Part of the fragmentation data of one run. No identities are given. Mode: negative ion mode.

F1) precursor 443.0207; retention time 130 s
- STRONG: 74.0089; 192.0454; 351.2605; 397.0335
- MEDIUM: 61.9887; 74.0282; 87.0069; 99.0447; 116.0575; 121.0294; 171.0631; 179.0418; 223.1742; 239.0737; 242.2300; 255.2328; 271.0752; 287.0754; 307.2743; 316.0580; 398.0365; 407.2251

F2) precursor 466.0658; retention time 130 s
- STRONG: 192.0474; 287.1445
- MEDIUM: 61.9854; 61.9954; 114.0275; 163.0526; 169.0932; 169.1023; 250.0535; 287.1254; 351.2631; 386.1975; 386.2279; 392.2881; 397.0167

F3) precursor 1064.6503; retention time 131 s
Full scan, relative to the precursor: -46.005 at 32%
- STRONG: 192.0435; 279.0590; 333.0756; 1064.6403
- MEDIUM: 223.0189; 262.0117; 287.1326; 287.1493; 289.0931; 305.0174; 716.5149

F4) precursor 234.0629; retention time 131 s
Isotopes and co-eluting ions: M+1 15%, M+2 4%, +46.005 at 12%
- STRONG: 119.0389; 183.9998; 191.0478
- MEDIUM: 41.0096; 61.9865; 65.9989; 94.0335; 130.0667; 145.0465; 146.0381; 147.0213; 148.0248; 148.0350; 162.0422; 164.0589; 176.9927; 178.0673; 219.1225

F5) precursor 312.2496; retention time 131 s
- STRONG: 61.9865; 74.0246; 128.0538; 150.0524; 166.0537; 171.0576; 224.0798; 268.2601

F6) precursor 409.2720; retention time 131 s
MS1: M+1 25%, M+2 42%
- STRONG: 59.0161; 78.9605; 110.9841; 167.0093; 377.2425
- MEDIUM: 61.9865; 74.0052; 74.0221; 179.1208; 296.2734; 340.2739

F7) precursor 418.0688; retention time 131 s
- STRONG: 192.0474; 409.2721
- MEDIUM: 59.0172; 61.9910; 74.0052; 110.9812; 110.9886; 171.0539; 180.0623; 277.0393
- WEAK: 93.0293; 107.0495; 117.0299; 121.0247; 148.0179; 152.9927; 193.0476; 281.2510; 289.1027; 374.2926; 377.2562

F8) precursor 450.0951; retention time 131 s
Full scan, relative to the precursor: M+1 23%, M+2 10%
- STRONG: 61.9910; 117.9590; 169.0986; 192.0474; 282.2510; 287.1373
- MEDIUM: 74.0064; 79.9576; 94.9788; 114.0410; 115.9985; 149.0506; 158.0162; 158.0321; 174.0533; 199.0203; 242.9982; 243.0223; 255.1115; 291.0867; 409.2522; 409.2692

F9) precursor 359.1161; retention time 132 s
- STRONG: 59.0151
- MEDIUM: 42.0018; 61.9877; 91.0531; 121.0264; 130.0572; 160.0292; 223.1786; 267.1682; 281.2465; 323.1294

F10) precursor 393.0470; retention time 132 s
- STRONG: 59.0129; 192.0475
- MEDIUM: 61.9888; 74.0089; 146.0637; 165.0504; 192.0592; 194.0565; 252.0084; 255.2285; 291.0965; 311.2182

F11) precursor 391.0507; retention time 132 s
- STRONG: 192.0514
- MEDIUM: 59.0075; 59.0140; 61.9866; 74.0065; 74.0137; 96.9555; 134.0486; 152.9946; 171.0559; 193.0497; 199.0482; 255.2240; 255.2330; 255.2464; 268.0739; 289.1100; 294.2527; 309.1716

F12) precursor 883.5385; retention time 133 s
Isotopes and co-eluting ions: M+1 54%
- STRONG: 883.5413
- WEAK: 95.9757; 96.9721; 111.0138; 126.9971; 141.0186; 152.9929; 163.0474; 180.0210; 281.2300; 281.2441; 417.2303; 506.3127; 506.3380; 507.3217; 579.2811; 723.4717; 723.4868; 747.5474; 767.5143; 809.5724; 880.7410

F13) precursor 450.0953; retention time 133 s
- STRONG: 61.9866; 117.9637; 169.1007; 199.0126; 243.0116; 287.1401
- MEDIUM: 78.9569; 114.0396; 149.0611; 158.0305; 174.0535; 196.0347; 206.0876; 211.1247; 215.0773; 219.0438; 253.2145; 255.1163; 256.1183; 259.0387; 282.2538; 362.1145

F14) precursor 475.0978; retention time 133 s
- STRONG: 137.0703; 169.0934; 192.0476; 282.2490; 287.1377
- MEDIUM: 61.9944; 78.9581; 87.0096; 113.0275; 114.0366; 117.9545; 119.9422; 142.9776; 149.0576; 167.0041; 174.0535; 211.1227; 243.0116; 255.1074; 283.2650; 393.2465; 431.1531

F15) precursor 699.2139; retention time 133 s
- STRONG: 253.2212; 281.2490; 417.2392
- MEDIUM: 149.0611; 169.0952; 192.0535; 254.2172; 255.2331; 279.2307; 280.2366; 283.2721; 287.1401; 365.1262; 435.2417; 443.2607; 617.4079
- WEAK: 74.0053; 78.9556; 152.9929; 158.0217; 289.1054; 307.2550

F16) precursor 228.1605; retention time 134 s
- STRONG: 42.0018; 61.9932; 69.0155; 79.9602; 96.9652; 146.0213; 148.0335; 148.0386; 167.1385; 211.1288; 211.1492

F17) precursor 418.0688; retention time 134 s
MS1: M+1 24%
- STRONG: 74.0089; 192.0457
- MEDIUM: 61.9866; 171.0578; 180.0644; 277.0257
- WEAK: 158.0659; 180.0531; 289.0911; 374.3067

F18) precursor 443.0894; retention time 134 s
- STRONG: 74.0077; 192.0476; 397.0256
- MEDIUM: 59.0151; 61.9888; 79.9589; 87.0070; 138.0212; 253.1273; 255.2376; 277.1356; 281.0487; 289.1054; 300.0564; 302.0360; 307.2722; 316.0609; 327.1429; 333.0580; 333.0683; 351.2688; 398.0314

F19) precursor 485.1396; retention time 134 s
- STRONG: 59.0130; 74.0065; 129.0529; 192.0437; 196.0504; 343.0117; 352.0356; 397.0004; 403.2486

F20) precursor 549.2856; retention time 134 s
- STRONG: 192.0457; 464.3078; 481.2330; 549.2933

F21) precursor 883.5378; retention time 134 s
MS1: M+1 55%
- STRONG: 883.5333
- WEAK: 95.9757; 96.9611; 122.9726; 152.9999; 180.0248; 238.9805; 281.2443; 303.2216; 417.2220; 419.2450; 464.2957; 549.2703; 549.5173; 550.1433; 579.2610; 579.2881; 723.4796; 805.4959; 809.6047; 880.7164; 880.7497

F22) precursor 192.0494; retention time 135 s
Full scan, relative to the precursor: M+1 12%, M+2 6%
- STRONG: 71.9956; 74.0077
- MEDIUM: 91.0558; 134.0210; 177.0303
- WEAK: 117.0407

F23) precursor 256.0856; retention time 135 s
- STRONG: 61.9866; 71.9921; 74.0089; 74.0210; 124.0548; 134.0340; 177.0266

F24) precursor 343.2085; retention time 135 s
- STRONG: 74.0077; 192.0534; 265.2334
- MEDIUM: 74.0259; 117.0315; 171.0578; 265.2151; 283.2579; 283.2745

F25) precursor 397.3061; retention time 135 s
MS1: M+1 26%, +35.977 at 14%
- STRONG: 59.0097; 61.9899; 74.0222; 121.0342; 130.0909; 143.1171; 230.0658; 254.0760; 266.2092; 283.2650; 353.3075

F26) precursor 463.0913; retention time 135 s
- STRONG: 59.0162; 61.9888; 78.9644; 152.9999; 192.0476; 196.0366; 281.2513; 287.1306; 353.3022
- MEDIUM: 74.0234; 75.0120; 143.1171; 169.0952; 197.0353; 216.9960; 217.0084; 223.0233; 253.0580; 255.1186; 282.2490; 283.2603; 287.1472

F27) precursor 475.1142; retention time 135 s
- STRONG: 61.9866; 114.0321; 149.0611; 150.0526; 152.9947; 169.0934; 169.1043; 174.0423; 192.0457; 224.0338; 255.1029; 255.2263; 268.0211; 279.2425; 281.2419; 282.2466; 282.2608; 287.1353; 287.1520; 369.1026; 431.2319; 463.2970

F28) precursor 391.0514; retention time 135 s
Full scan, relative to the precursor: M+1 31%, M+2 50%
- STRONG: 74.0065; 192.0515
- MEDIUM: 59.0119; 61.9866; 250.0116; 255.2286
- WEAK: 78.9644; 80.9660; 85.0249; 113.0290; 171.0541; 203.0389; 289.0911; 297.2372

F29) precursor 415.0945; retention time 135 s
- STRONG: 74.0065; 192.0495
- MEDIUM: 59.0119; 171.0559; 337.2742
- WEAK: 61.9866; 71.9909; 80.9116; 99.0560; 99.9994; 113.0738; 158.0588; 174.0572; 193.0498; 197.0846; 255.1119; 257.1718; 281.0369; 289.0958; 335.3056; 337.2871; 381.2682

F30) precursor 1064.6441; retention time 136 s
- STRONG: 333.0939; 689.5099; 689.5394
- MEDIUM: 192.0495; 193.0537; 227.2018; 253.2189; 255.2286; 289.1006; 305.0153; 548.0952; 548.1182; 688.5177; 688.5693; 689.1779; 689.1926; 689.4213; 1061.2423

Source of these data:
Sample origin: Homo sapiens
Instrument: ABI Sciex 6600 TripleTOF
Study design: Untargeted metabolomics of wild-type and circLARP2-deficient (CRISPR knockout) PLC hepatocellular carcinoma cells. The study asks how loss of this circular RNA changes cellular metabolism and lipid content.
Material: Cultured cells
Genotype: wild type
Strain: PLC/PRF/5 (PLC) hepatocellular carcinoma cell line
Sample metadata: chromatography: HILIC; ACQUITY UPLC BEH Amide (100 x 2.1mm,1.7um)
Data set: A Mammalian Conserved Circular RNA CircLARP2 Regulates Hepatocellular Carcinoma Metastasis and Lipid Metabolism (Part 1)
